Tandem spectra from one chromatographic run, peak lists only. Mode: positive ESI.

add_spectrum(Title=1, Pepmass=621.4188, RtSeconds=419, peaks={133.0943: 1, 227.9229: 1, 245.9354: 1, 257.0792: 3, 313.1445: 6, 313.2318: 1, 378.0651: 1, 383.6906: 1, 389.1149: 2, 540.2333: 1, 565.2503: 3, 566.2552: 1, 601.3453: 1, 618.2678: 3, 618.3633: 3, 618.4583: 1, 619.3798: 9, 621.4181: 100})

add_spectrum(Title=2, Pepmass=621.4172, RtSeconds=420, peaks={167.0713: 3, 229.0853: 3, 259.1024: 3, 269.1371: 3, 313.1428: 10, 365.1130: 3, 383.1851: 3, 394.1758: 3, 396.1964: 5, 435.1911: 3, 449.1897: 4, 565.2511: 5, 566.2562: 4, 601.3679: 3, 610.2451: 5, 618.3807: 4, 619.3832: 22, 621.4176: 100})

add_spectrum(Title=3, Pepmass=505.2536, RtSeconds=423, peaks={83.0849: 4, 121.1000: 2, 176.9941: 3, 195.0027: 100, 196.0058: 4, 259.0945: 5, 281.0810: 2, 311.2588: 23, 312.2616: 3, 503.3019: 4, 503.3451: 4, 505.2550: 61})

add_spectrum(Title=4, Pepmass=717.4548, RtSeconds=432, peaks={135.1141: 2, 263.0975: 2, 267.1138: 2, 320.0958: 1, 333.2024: 5, 349.2352: 3, 351.2143: 8, 353.2028: 2, 389.2341: 4, 405.1699: 2, 407.2441: 5, 415.1711: 2, 567.3185: 2, 569.2525: 2, 619.3828: 2, 715.3755: 2, 715.4326: 5, 717.4528: 100})

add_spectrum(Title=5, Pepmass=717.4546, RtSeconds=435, peaks={143.0885: 1, 333.2039: 2, 334.2119: 2, 335.2107: 1, 342.1623: 1, 349.1330: 1, 351.2130: 8, 367.2032: 1, 389.2291: 3, 390.2292: 1, 393.2537: 1, 407.2374: 6, 408.2471: 2, 463.7206: 1, 639.7407: 1, 715.3348: 1, 715.4373: 3, 717.4550: 100})

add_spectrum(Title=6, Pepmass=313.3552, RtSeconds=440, peaks={79.0737: 17, 135.1078: 12, 178.2169: 12, 209.1434: 12, 215.1626: 13, 231.1826: 15, 243.1842: 35, 257.1468: 29, 261.3023: 12, 266.1942: 65, 273.2072: 24, 282.2293: 17, 290.1835: 14, 290.2484: 12, 295.3018: 25, 300.7133: 16, 311.2306: 18, 313.3580: 100})

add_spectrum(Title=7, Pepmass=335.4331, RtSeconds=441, peaks={79.0958: 25, 81.1119: 100, 91.1011: 21, 93.1179: 26, 94.1215: 8, 95.1335: 48, 107.1410: 27, 121.1637: 18, 131.1526: 25, 138.1694: 9, 147.1910: 10, 159.1977: 12, 161.2111: 13, 173.2080: 8, 177.2255: 8, 285.3331: 10, 306.2701: 9, 333.3404: 11})

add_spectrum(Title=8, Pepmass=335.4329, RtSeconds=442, peaks={79.0939: 81, 81.1113: 100, 91.0990: 23, 93.1184: 56, 97.1162: 20, 99.1303: 20, 105.1247: 17, 107.1393: 74, 119.1482: 22, 121.1649: 77, 131.1538: 51, 133.1694: 72, 137.1675: 52, 147.1931: 18, 159.1977: 53, 167.1911: 18, 180.2058: 19, 333.3534: 51})

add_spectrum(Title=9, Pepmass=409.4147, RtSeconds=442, peaks={123.0723: 2, 133.1334: 2, 165.1038: 100, 166.1077: 7, 183.1242: 5, 189.2263: 6, 193.1504: 5, 213.2015: 2, 219.1803: 2, 221.1949: 4, 297.2282: 2, 353.3232: 55, 354.3261: 8, 409.4155: 45})

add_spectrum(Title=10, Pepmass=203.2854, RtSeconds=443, peaks={81.1094: 21, 93.1199: 20, 104.0641: 9, 104.1105: 9, 105.1215: 28, 107.1409: 67, 119.1448: 20, 131.1590: 8, 133.1450: 8, 133.1691: 30, 146.1807: 9, 147.1918: 100, 151.0847: 10, 162.1854: 9, 164.1880: 8, 177.1384: 9, 178.1491: 7, 185.1601: 8})

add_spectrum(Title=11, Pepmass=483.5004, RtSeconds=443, peaks={79.0946: 1, 81.1117: 4, 93.1167: 3, 95.1335: 1, 107.1416: 1, 119.1481: 1, 121.1616: 1, 136.9996: 1, 149.0753: 32, 150.0827: 1, 159.2012: 1, 167.0962: 2, 317.3398: 1, 333.4102: 1, 357.4266: 2, 358.4329: 1, 471.4337: 1, 483.5019: 100})

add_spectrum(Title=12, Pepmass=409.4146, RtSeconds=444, peaks={133.1328: 2, 165.1038: 100, 166.1085: 13, 167.1146: 4, 183.1255: 5, 189.2244: 4, 191.1323: 5, 193.1501: 9, 219.1787: 3, 221.1936: 3, 279.2094: 3, 311.2873: 2, 353.3238: 48, 354.3245: 14, 406.4679: 2, 407.4115: 2, 407.4819: 5, 409.4137: 46})

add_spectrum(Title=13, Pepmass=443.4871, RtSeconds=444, peaks={81.1108: 4, 95.1332: 4, 99.0371: 12, 107.1417: 5, 155.0913: 54, 156.0916: 5, 163.1930: 5, 183.1359: 100, 203.2085: 4, 208.1831: 4, 209.1805: 5, 251.7569: 4, 303.2105: 4, 315.3437: 5, 425.4260: 5, 427.5256: 8, 441.3577: 9, 441.4966: 4})

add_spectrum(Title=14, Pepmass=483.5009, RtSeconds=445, peaks={81.1122: 1, 91.1001: 1, 93.1184: 3, 95.1337: 3, 121.1633: 2, 133.1547: 1, 149.0754: 25, 150.0813: 1, 165.0490: 1, 167.0960: 4, 223.1508: 1, 259.2292: 1, 337.3794: 1, 357.4276: 3, 358.4246: 1, 375.4458: 1, 446.4109: 1, 483.5012: 100})

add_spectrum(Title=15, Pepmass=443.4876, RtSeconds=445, peaks={99.0354: 14, 107.1417: 10, 121.1252: 16, 133.1562: 9, 135.1451: 7, 147.1509: 8, 155.0914: 61, 159.1974: 6, 171.2013: 5, 183.1375: 100, 221.2478: 6, 243.2297: 7, 275.2115: 6, 315.3483: 16, 369.4160: 6, 389.4129: 6, 403.3943: 8, 427.5228: 19})

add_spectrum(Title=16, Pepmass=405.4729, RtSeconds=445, peaks={162.1086: 3, 165.1049: 3, 173.1949: 3, 175.1661: 3, 221.1946: 5, 257.2795: 3, 279.2426: 3, 293.2945: 4, 335.2973: 4, 338.2735: 3, 355.3515: 4, 373.2862: 10, 374.2984: 4, 387.4523: 31, 388.4677: 4, 403.3481: 30, 403.4661: 5, 405.4733: 100})

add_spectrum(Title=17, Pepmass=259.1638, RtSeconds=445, peaks={189.1032: 3, 201.1060: 5, 203.0843: 1, 205.1012: 4, 213.1093: 2, 216.1301: 1, 217.1063: 3, 217.1410: 1, 218.1077: 1, 219.1230: 1, 227.1282: 8, 228.1344: 1, 229.1094: 18, 230.1139: 3, 231.1256: 1, 243.1285: 1, 244.1363: 3, 259.1639: 100})

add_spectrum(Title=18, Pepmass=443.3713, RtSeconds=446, peaks={97.0920: 15, 99.0095: 49, 109.1324: 13, 119.1190: 13, 133.1169: 16, 135.1518: 12, 155.0486: 51, 183.0897: 100, 187.2002: 15, 243.2848: 11, 261.2873: 13, 277.2850: 11, 315.2626: 25, 401.2660: 12, 401.2855: 14, 420.8380: 12, 427.4165: 13, 441.3716: 13})

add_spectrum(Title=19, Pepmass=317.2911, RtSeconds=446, peaks={124.1137: 11, 135.1140: 10, 163.1160: 19, 165.1143: 11, 181.1631: 10, 187.0109: 10, 188.1850: 11, 214.1017: 12, 215.1963: 11, 216.1450: 11, 241.2064: 10, 259.1637: 16, 269.7969: 11, 282.1528: 13, 308.1880: 15, 315.1472: 11, 315.2028: 11, 317.2924: 100})

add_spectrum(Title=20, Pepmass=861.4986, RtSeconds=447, peaks={333.2125: 3, 335.2605: 7, 425.1680: 3, 441.1152: 3, 539.3836: 3, 551.2848: 14, 552.2821: 7, 563.2195: 3, 567.2624: 2, 569.2070: 3, 601.2386: 2, 626.4760: 7, 643.2374: 3, 851.4432: 3, 857.4648: 6, 858.4590: 9, 859.4871: 19, 861.5013: 100})

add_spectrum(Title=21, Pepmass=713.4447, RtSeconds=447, peaks={171.0593: 5, 199.0936: 3, 227.1262: 4, 287.1441: 3, 334.1811: 3, 361.2412: 10, 362.2404: 4, 373.2327: 3, 375.2075: 7, 379.2491: 4, 405.2284: 3, 407.1858: 3, 407.2397: 5, 667.3510: 3, 711.3261: 3, 711.3849: 4, 711.4919: 3, 713.4446: 100})

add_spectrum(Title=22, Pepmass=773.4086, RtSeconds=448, peaks={107.0885: 2, 176.1566: 2, 253.1359: 2, 265.0882: 2, 291.2000: 4, 312.0685: 2, 465.2137: 13, 485.2608: 2, 505.2226: 3, 513.7585: 3, 549.2726: 9, 573.3630: 2, 609.4612: 3, 611.3492: 2, 637.2172: 2, 769.4694: 2, 771.4498: 10, 773.4099: 100})

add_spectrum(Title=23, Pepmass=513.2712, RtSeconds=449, peaks={203.0800: 6, 211.0634: 14, 229.0766: 8, 251.0959: 14, 259.0942: 9, 269.1027: 8, 281.0777: 8, 281.1169: 6, 312.2878: 12, 331.1557: 6, 335.2575: 7, 349.1649: 11, 367.1791: 24, 374.1598: 28, 374.6641: 8, 385.1869: 20, 511.3399: 6, 513.2740: 100})

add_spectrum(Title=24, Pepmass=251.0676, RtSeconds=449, peaks={95.0807: 18, 109.0985: 23, 118.9164: 33, 121.0998: 27, 130.0730: 18, 131.0859: 17, 136.9328: 51, 154.9383: 44, 157.0126: 17, 179.1454: 19, 182.9762: 35, 195.0635: 25, 200.9835: 32, 211.1168: 16, 212.0532: 16, 218.9959: 26, 246.9850: 19, 251.0675: 100})

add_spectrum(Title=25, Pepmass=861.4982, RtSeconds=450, peaks={145.0518: 1, 243.0842: 2, 333.1972: 2, 335.2558: 1, 349.1584: 1, 505.2304: 1, 549.2691: 2, 550.2695: 1, 551.2816: 15, 552.2435: 1, 552.2910: 2, 553.2917: 2, 749.4036: 1, 801.5048: 1, 857.4722: 7, 858.4725: 9, 859.4823: 9, 861.4969: 100})

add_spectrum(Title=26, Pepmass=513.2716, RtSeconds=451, peaks={123.1140: 5, 229.0732: 6, 251.0925: 5, 255.2338: 6, 259.0983: 6, 281.0789: 5, 312.2908: 14, 331.1606: 12, 335.2572: 6, 359.0764: 4, 367.1790: 19, 368.1832: 5, 374.1615: 11, 374.6609: 11, 385.1904: 8, 502.2444: 6, 511.2635: 6, 513.2695: 100})

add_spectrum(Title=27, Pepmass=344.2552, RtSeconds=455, peaks={81.0315: 36, 81.0679: 8, 109.1019: 12, 113.0931: 7, 125.0545: 31, 136.0119: 8, 143.0835: 7, 196.1403: 7, 232.0292: 8, 243.1747: 20, 245.1835: 7, 256.0677: 6, 270.0609: 9, 284.0769: 20, 325.2757: 8, 326.2663: 7, 330.0675: 11, 344.2567: 100})

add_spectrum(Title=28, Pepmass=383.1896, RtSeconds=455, peaks={81.0317: 14, 165.0897: 19, 175.1191: 100, 176.1308: 15, 185.0563: 16, 199.1065: 24, 229.0813: 16, 257.0803: 36, 271.0992: 15, 313.1447: 88, 314.1480: 42, 322.8520: 16, 361.1971: 17, 373.2018: 14, 373.7021: 19, 381.0826: 14, 381.1762: 36, 383.1860: 37})

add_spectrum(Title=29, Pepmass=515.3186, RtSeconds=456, peaks={91.0408: 1, 203.0552: 2, 251.0956: 2, 259.0924: 2, 261.0256: 1, 261.2208: 1, 269.1096: 2, 293.1304: 1, 331.1537: 2, 349.1697: 3, 367.1779: 6, 374.1604: 7, 374.6560: 3, 385.1851: 2, 432.2470: 1, 513.2731: 19, 513.7729: 9, 515.3193: 100})

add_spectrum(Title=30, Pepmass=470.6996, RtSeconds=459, peaks={84.0430: 85, 121.0990: 32, 130.0488: 57, 177.0333: 54, 229.0829: 100, 230.0844: 32, 288.0886: 32, 316.0782: 51, 383.1586: 31, 447.6786: 45, 459.2163: 38, 460.2241: 42, 461.2215: 48, 462.6883: 31, 463.1981: 38, 468.2109: 97, 469.1913: 49, 470.6927: 99})

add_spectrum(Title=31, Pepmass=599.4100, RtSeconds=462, peaks={135.0782: 7, 157.0997: 10, 165.0904: 17, 171.1171: 6, 221.1532: 41, 222.1567: 9, 361.2415: 10, 421.2107: 6, 430.2251: 6, 430.7325: 5, 507.3519: 8, 526.2509: 6, 553.2469: 8, 556.2312: 10, 557.2383: 22, 558.2542: 7, 597.2369: 39, 599.4111: 100})

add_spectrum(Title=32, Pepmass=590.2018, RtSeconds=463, peaks={226.0531: 5, 262.0730: 4, 268.0588: 10, 282.0750: 4, 294.0723: 6, 308.0891: 10, 309.0932: 5, 310.0699: 4, 310.1115: 7, 311.1114: 4, 324.1219: 8, 338.1013: 8, 361.2344: 5, 544.1682: 5, 549.2464: 8, 560.1539: 5, 562.1650: 7, 590.2007: 100})

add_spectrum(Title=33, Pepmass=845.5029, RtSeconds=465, peaks={265.0829: 25, 266.0880: 4, 316.2253: 3, 333.2049: 2, 507.1762: 100, 508.1813: 32, 509.1890: 4, 535.2846: 6, 551.2878: 4, 626.4674: 3, 668.4855: 3, 669.4854: 2, 845.5034: 50})

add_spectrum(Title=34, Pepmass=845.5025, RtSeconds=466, peaks={265.0827: 14, 266.0875: 6, 274.2191: 3, 316.2269: 2, 333.2040: 3, 359.2166: 5, 507.1784: 100, 508.1809: 35, 509.1848: 6, 535.2847: 4, 539.1912: 2, 551.2825: 8, 626.4694: 2, 668.4844: 4, 845.5030: 64})

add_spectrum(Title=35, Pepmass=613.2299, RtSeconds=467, peaks={359.2186: 4, 400.1523: 9, 401.1540: 5, 413.1620: 4, 429.1959: 5, 442.1593: 7, 456.1799: 7, 481.1512: 5, 539.1926: 34, 540.1962: 12, 541.1960: 8, 585.2345: 57, 586.2367: 29, 587.2350: 12, 588.2349: 4, 610.2765: 6, 611.2828: 7, 613.2330: 100})

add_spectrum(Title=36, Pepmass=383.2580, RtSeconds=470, peaks={119.0871: 23, 125.0317: 15, 133.0998: 22, 151.0737: 22, 161.0951: 19, 173.0671: 14, 202.1355: 13, 221.1531: 21, 245.0729: 13, 257.0776: 25, 271.0956: 29, 313.0934: 14, 313.1445: 100, 345.2400: 37, 352.1316: 14, 365.2563: 13, 381.2032: 32, 383.2589: 69})

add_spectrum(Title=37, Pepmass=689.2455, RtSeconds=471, peaks={109.1000: 30, 120.0895: 31, 227.1230: 31, 363.1934: 56, 363.2505: 27, 387.1238: 28, 401.1626: 30, 501.1813: 26, 525.7673: 26, 532.2618: 26, 539.2018: 30, 558.2475: 46, 575.2416: 28, 602.2449: 43, 671.2437: 30, 686.3053: 30, 687.4450: 43, 689.2468: 100})

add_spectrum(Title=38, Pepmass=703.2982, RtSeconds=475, peaks={203.1791: 3, 337.2715: 3, 351.2141: 14, 373.2344: 4, 407.2389: 8, 408.2444: 3, 409.2049: 5, 497.2566: 4, 501.2260: 5, 553.2135: 2, 555.2583: 5, 556.2636: 3, 584.2655: 5, 657.2192: 4, 685.2876: 8, 686.2992: 3, 701.4584: 100, 703.2974: 28})

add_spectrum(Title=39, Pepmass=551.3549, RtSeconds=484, peaks={93.0716: 1, 130.9996: 5, 149.0092: 1, 196.1103: 7, 199.0932: 1, 214.1180: 1, 261.2182: 1, 287.1477: 1, 303.1363: 1, 317.1766: 5, 335.1896: 3, 372.2413: 31, 372.7433: 14, 373.2465: 5, 373.7452: 1, 465.2437: 1, 548.2397: 1, 551.3542: 100})

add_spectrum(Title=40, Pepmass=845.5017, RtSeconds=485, peaks={193.1220: 2, 211.1323: 3, 243.0858: 1, 285.1715: 1, 313.2767: 5, 314.2769: 1, 333.2052: 3, 429.2107: 1, 523.4012: 9, 524.4064: 3, 535.2870: 8, 536.2957: 2, 541.2263: 1, 551.2846: 8, 552.2858: 3, 667.4418: 2, 843.4859: 10, 845.5010: 100})

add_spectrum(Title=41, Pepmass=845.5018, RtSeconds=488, peaks={243.0826: 2, 301.0921: 1, 317.2086: 1, 333.2015: 1, 375.2525: 1, 507.2439: 1, 535.2878: 9, 536.2917: 2, 551.2812: 7, 552.2903: 2, 553.2914: 1, 623.3029: 1, 683.4478: 1, 733.4036: 1, 747.4325: 2, 842.4902: 1, 843.4877: 6, 845.5024: 100})

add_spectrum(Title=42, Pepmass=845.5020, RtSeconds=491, peaks={135.1177: 3, 175.1125: 3, 213.0542: 4, 359.2170: 3, 495.3426: 7, 496.3436: 3, 507.1757: 5, 507.2458: 9, 508.1807: 4, 535.2881: 8, 536.2966: 4, 537.2985: 3, 551.2814: 13, 552.2924: 4, 841.4788: 8, 842.4694: 10, 843.4891: 46, 845.5007: 100})

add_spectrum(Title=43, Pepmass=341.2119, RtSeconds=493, peaks={123.0417: 20, 135.0773: 5, 135.1149: 5, 183.0656: 5, 189.1605: 5, 191.0581: 8, 195.1069: 4, 206.0801: 12, 207.0853: 4, 236.1097: 6, 257.0471: 4, 258.0582: 5, 258.9674: 5, 280.2932: 5, 299.1031: 6, 339.2135: 10, 339.2750: 7, 341.2125: 100})

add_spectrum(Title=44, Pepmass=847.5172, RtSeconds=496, peaks={121.1011: 1, 243.0857: 1, 315.1067: 1, 335.2639: 2, 337.2730: 1, 349.1624: 1, 351.2158: 3, 367.1776: 1, 385.1918: 1, 519.2932: 11, 520.2983: 3, 551.2893: 1, 569.2935: 6, 843.4891: 6, 844.4946: 5, 845.0021: 1, 845.5066: 6, 847.5179: 100})

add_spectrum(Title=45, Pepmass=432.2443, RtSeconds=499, peaks={93.0685: 5, 161.1298: 5, 211.0644: 9, 229.0771: 7, 247.0851: 8, 293.1341: 21, 317.1760: 11, 331.1577: 7, 335.1860: 12, 335.2516: 5, 349.1696: 17, 367.1791: 27, 368.1824: 8, 385.1886: 18, 421.2228: 6, 429.3170: 56, 430.3219: 77, 432.2440: 100})

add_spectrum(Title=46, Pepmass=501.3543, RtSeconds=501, peaks={85.0294: 2, 124.9868: 2, 189.0537: 3, 229.0737: 4, 239.2390: 2, 269.1041: 3, 313.2644: 2, 329.1404: 2, 331.1570: 3, 347.1518: 3, 349.1687: 2, 365.1631: 2, 367.1741: 9, 374.1580: 10, 374.6597: 3, 385.1935: 5, 498.2560: 2, 501.3546: 100})

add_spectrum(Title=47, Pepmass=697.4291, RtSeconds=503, peaks={331.1859: 8, 333.2013: 3, 359.2188: 100, 360.2220: 28, 361.2258: 5, 387.2200: 3, 389.2298: 4, 695.4189: 2, 697.4305: 38})

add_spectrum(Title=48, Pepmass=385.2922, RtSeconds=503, peaks={81.0694: 3, 99.0342: 2, 134.0620: 2, 135.0785: 2, 135.1138: 2, 147.1128: 2, 161.1346: 5, 173.0182: 3, 227.1245: 6, 228.1313: 4, 271.1030: 3, 275.0992: 3, 301.8956: 3, 327.1481: 3, 345.2418: 4, 383.1712: 4, 383.3291: 5, 385.2940: 100})

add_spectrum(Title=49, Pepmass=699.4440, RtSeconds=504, peaks={135.1139: 2, 313.2627: 2, 331.1858: 3, 333.2011: 14, 334.2103: 3, 359.2209: 14, 360.2224: 10, 361.2270: 4, 363.2846: 3, 388.2173: 2, 389.2307: 13, 390.2343: 3, 521.3871: 2, 597.2381: 3, 657.2591: 2, 696.4294: 5, 697.4335: 34, 699.4444: 100})

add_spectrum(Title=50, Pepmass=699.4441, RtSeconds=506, peaks={135.0790: 1, 223.1478: 1, 283.1480: 1, 313.2693: 2, 333.2041: 17, 334.2076: 6, 335.2584: 1, 349.1996: 2, 373.2344: 2, 389.2310: 11, 390.2335: 3, 433.3242: 1, 521.3949: 1, 601.3710: 2, 608.2648: 1, 657.2404: 1, 697.4397: 8, 699.4454: 100})

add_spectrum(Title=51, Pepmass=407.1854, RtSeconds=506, peaks={153.0177: 7, 165.0193: 4, 173.0594: 2, 177.0173: 9, 177.0543: 4, 178.0569: 3, 179.0322: 2, 191.0687: 4, 201.0571: 2, 213.0891: 3, 219.0651: 100, 220.0711: 13, 245.0773: 3, 315.0994: 2, 333.1119: 5, 351.1243: 11, 407.1864: 86})

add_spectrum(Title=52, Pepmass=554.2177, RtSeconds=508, peaks={243.0483: 1, 254.1212: 1, 267.0511: 2, 268.0578: 2, 280.0573: 4, 283.0432: 2, 296.0511: 2, 296.0926: 1, 308.0536: 2, 309.0583: 2, 310.1070: 34, 311.1094: 3, 338.1019: 49, 339.1084: 8, 524.1901: 2, 536.2015: 3, 551.3614: 2, 554.2194: 100})

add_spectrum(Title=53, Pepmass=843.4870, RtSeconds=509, peaks={147.1148: 1, 185.0414: 1, 243.0851: 2, 259.2052: 1, 292.1976: 1, 331.1879: 2, 349.1677: 1, 535.2865: 10, 536.2935: 3, 549.2661: 10, 550.2720: 3, 608.2576: 1, 621.2827: 2, 839.5750: 2, 840.4785: 2, 840.5775: 2, 841.4749: 4, 843.4886: 100})

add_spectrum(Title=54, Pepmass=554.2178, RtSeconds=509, peaks={113.0584: 4, 195.0710: 4, 294.0487: 4, 308.0515: 6, 310.1060: 37, 311.1129: 7, 320.0869: 7, 323.0763: 5, 323.1526: 4, 327.1585: 3, 338.1012: 50, 339.1058: 9, 371.2293: 6, 421.2177: 4, 421.7154: 5, 551.2624: 5, 551.3083: 4, 554.2172: 100})

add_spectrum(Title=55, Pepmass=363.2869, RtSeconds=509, peaks={99.0670: 7, 189.0510: 7, 197.1313: 7, 203.0578: 7, 227.1464: 12, 247.0955: 6, 262.1794: 7, 277.1307: 7, 315.1157: 9, 327.2556: 7, 329.2527: 7, 335.1956: 8, 339.1490: 6, 345.1707: 7, 351.1730: 6, 354.1948: 9, 361.0927: 10, 363.2872: 100})

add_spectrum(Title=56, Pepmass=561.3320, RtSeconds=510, peaks={93.0697: 2, 95.0476: 1, 133.0900: 1, 147.0849: 1, 161.0949: 1, 249.1385: 1, 259.1046: 2, 305.2404: 1, 337.0092: 1, 431.2715: 3, 485.3386: 1, 487.2604: 1, 501.3755: 1, 543.3290: 2, 544.3342: 3, 558.3379: 2, 559.3306: 2, 561.3347: 100})

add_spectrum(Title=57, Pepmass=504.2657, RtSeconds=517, peaks={159.1145: 12, 183.0642: 11, 238.1018: 11, 259.0945: 27, 263.0996: 12, 331.1567: 14, 335.2590: 19, 349.1715: 47, 350.1752: 19, 365.1521: 48, 365.6586: 23, 366.1547: 18, 367.1796: 42, 455.2236: 14, 495.7530: 13, 501.3538: 21, 502.3618: 16, 504.2648: 100})

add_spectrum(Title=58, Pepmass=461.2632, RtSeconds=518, peaks={81.0685: 6, 83.0835: 4, 109.1016: 7, 123.0418: 3, 135.1172: 7, 148.9985: 39, 159.1174: 5, 183.0394: 7, 313.2746: 17, 335.2605: 4, 337.2695: 4, 423.3612: 6, 425.3378: 4, 443.3416: 3, 459.2209: 4, 459.3473: 4, 459.3871: 4, 461.2659: 100})

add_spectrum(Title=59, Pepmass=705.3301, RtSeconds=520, peaks={334.2088: 6, 349.1401: 7, 359.2148: 6, 377.2660: 11, 447.2248: 7, 460.1950: 6, 475.2116: 21, 476.2217: 6, 535.2318: 22, 549.2480: 7, 607.2519: 6, 608.2617: 100, 609.2644: 31, 610.2706: 8, 701.4615: 9, 702.4576: 30, 703.4149: 9, 703.4750: 14})

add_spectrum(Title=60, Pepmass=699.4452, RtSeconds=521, peaks={333.2029: 18, 334.2093: 2, 359.2178: 6, 360.2281: 5, 389.2276: 15, 390.2304: 4, 475.2102: 2, 493.2219: 2, 516.2140: 2, 579.2282: 3, 591.2621: 6, 592.2712: 2, 601.3771: 4, 607.2526: 2, 608.2630: 3, 637.3002: 2, 697.4293: 5, 699.4438: 100})

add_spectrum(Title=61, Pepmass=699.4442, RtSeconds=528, peaks={259.0929: 3, 331.1870: 3, 333.2037: 18, 334.2077: 3, 335.2115: 2, 387.2156: 3, 389.2277: 13, 390.2318: 3, 421.2668: 2, 531.2348: 2, 559.2345: 2, 560.2323: 2, 591.2612: 7, 592.2650: 2, 601.3705: 3, 617.3625: 2, 697.4278: 54, 699.4432: 100})

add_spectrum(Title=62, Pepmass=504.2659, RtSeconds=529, peaks={251.0926: 12, 267.0957: 19, 269.1090: 15, 316.1148: 14, 317.1784: 15, 324.1163: 11, 325.1190: 13, 365.1503: 22, 367.1787: 23, 455.2278: 100, 455.7315: 39, 456.2390: 18, 463.2332: 25, 463.7409: 12, 501.3663: 30, 502.3411: 15, 502.3719: 16, 504.2648: 57})

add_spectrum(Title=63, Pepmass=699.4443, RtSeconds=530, peaks={313.2737: 1, 331.1878: 3, 332.1902: 2, 333.2037: 11, 347.1851: 2, 349.1991: 8, 387.2173: 3, 389.2280: 10, 390.2352: 2, 405.2314: 2, 573.4832: 2, 587.3505: 2, 601.3705: 2, 695.4100: 2, 696.4118: 7, 697.3460: 1, 697.4291: 35, 699.4454: 100})

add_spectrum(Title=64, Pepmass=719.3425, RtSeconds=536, peaks={259.0976: 6, 339.2867: 18, 340.2986: 12, 446.1864: 6, 447.2160: 6, 475.2119: 33, 476.2112: 8, 477.2134: 7, 503.2130: 9, 549.2468: 23, 550.2604: 10, 551.2431: 6, 607.2508: 6, 622.2783: 100, 623.2746: 42, 624.2904: 8, 625.2910: 6, 717.4116: 47})

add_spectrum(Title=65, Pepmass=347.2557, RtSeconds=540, peaks={81.0303: 4, 135.1165: 2, 137.0531: 2, 151.0412: 2, 163.1448: 3, 164.1512: 2, 179.1467: 2, 212.7769: 2, 235.8698: 2, 243.0859: 2, 243.1808: 4, 254.0412: 2, 262.1857: 2, 279.2253: 2, 317.0379: 2, 329.1249: 2, 329.1908: 2, 347.2552: 100})

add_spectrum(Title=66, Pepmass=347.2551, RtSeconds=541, peaks={81.0236: 3, 81.0689: 2, 127.0097: 1, 133.0851: 1, 148.0501: 2, 162.1377: 2, 181.0547: 2, 219.0576: 2, 231.2083: 2, 271.1248: 2, 281.1389: 2, 290.1039: 2, 306.1613: 2, 308.1783: 2, 332.1272: 2, 345.0953: 4, 345.2360: 4, 347.2546: 100})

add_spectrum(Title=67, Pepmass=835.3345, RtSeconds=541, peaks={213.0542: 78, 214.0570: 11, 447.2162: 9, 475.2125: 25, 476.2079: 8, 535.2369: 12, 545.3907: 13, 547.2344: 28, 549.2490: 8, 607.2520: 76, 608.2604: 55, 609.2684: 12, 771.3943: 19, 803.3083: 8, 831.5225: 24, 832.5153: 7, 832.5519: 8, 835.3351: 100})

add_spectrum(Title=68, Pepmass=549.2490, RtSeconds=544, peaks={391.1929: 4, 405.2039: 7, 406.2129: 4, 419.1879: 4, 419.2236: 7, 420.2254: 9, 421.2398: 8, 433.2024: 15, 434.2032: 4, 447.2160: 5, 448.2156: 4, 461.1990: 4, 463.2191: 3, 493.2612: 10, 521.2568: 27, 522.2534: 5, 546.3276: 5, 549.2498: 100})

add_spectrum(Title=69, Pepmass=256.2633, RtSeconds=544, peaks={174.0306: 5, 189.0536: 8, 190.0050: 7, 199.0728: 5, 201.0560: 8, 202.0242: 6, 203.0346: 9, 205.0486: 19, 213.0533: 5, 217.0486: 12, 226.0618: 5, 227.0682: 32, 228.0788: 8, 229.0488: 75, 231.0705: 5, 243.0663: 11, 244.0748: 8, 256.2629: 100})

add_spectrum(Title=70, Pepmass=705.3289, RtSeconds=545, peaks={211.1361: 5, 446.1956: 6, 447.2188: 18, 448.2251: 6, 475.2122: 29, 476.2215: 7, 503.2211: 6, 527.3729: 5, 535.2319: 11, 536.2376: 6, 545.3863: 6, 549.2545: 5, 608.2603: 100, 609.2665: 46, 610.2753: 16, 701.4571: 7, 702.4597: 11, 703.4868: 8})

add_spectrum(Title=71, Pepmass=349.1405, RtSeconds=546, peaks={87.0411: 4, 105.0676: 4, 109.0959: 4, 135.1178: 4, 156.1804: 4, 179.0430: 3, 212.0884: 3, 230.0988: 4, 231.1449: 5, 239.2511: 4, 243.1139: 5, 265.1635: 5, 266.1242: 3, 266.1406: 4, 311.1746: 4, 347.1681: 4, 347.2474: 12, 349.1421: 100})

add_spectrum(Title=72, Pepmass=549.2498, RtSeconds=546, peaks={391.1871: 6, 405.2067: 8, 419.2233: 8, 420.2234: 5, 421.2383: 11, 433.2027: 12, 434.2109: 5, 447.2182: 4, 448.2214: 4, 476.2214: 6, 493.2641: 3, 503.2542: 5, 504.2556: 5, 521.2533: 24, 522.2562: 8, 546.3795: 5, 547.4096: 3, 549.2482: 100})

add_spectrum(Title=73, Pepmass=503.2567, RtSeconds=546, peaks={158.9945: 8, 201.0513: 5, 251.0688: 8, 259.0983: 7, 317.1888: 5, 347.1533: 14, 364.1460: 26, 365.1560: 29, 366.1668: 5, 415.3134: 7, 422.2265: 7, 459.3092: 6, 475.2175: 6, 500.3418: 7, 501.2416: 8, 501.2934: 100, 501.3781: 38, 503.2559: 80})

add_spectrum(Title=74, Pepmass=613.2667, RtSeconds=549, peaks={331.1872: 18, 369.2105: 9, 411.2108: 8, 426.2156: 10, 437.2405: 9, 454.2520: 9, 489.3814: 9, 537.2369: 10, 569.2786: 14, 570.2388: 11, 571.2567: 82, 572.2601: 30, 593.3278: 10, 610.2709: 57, 611.2905: 20, 611.3560: 78, 611.4767: 8, 613.2696: 100})

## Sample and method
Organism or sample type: Citrus sinensis
Mass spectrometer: maXis 4G
Preparation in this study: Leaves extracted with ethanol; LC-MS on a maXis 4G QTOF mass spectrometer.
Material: leaf
Method: maXis 4G LC-MS
Extract: ethanol
Title: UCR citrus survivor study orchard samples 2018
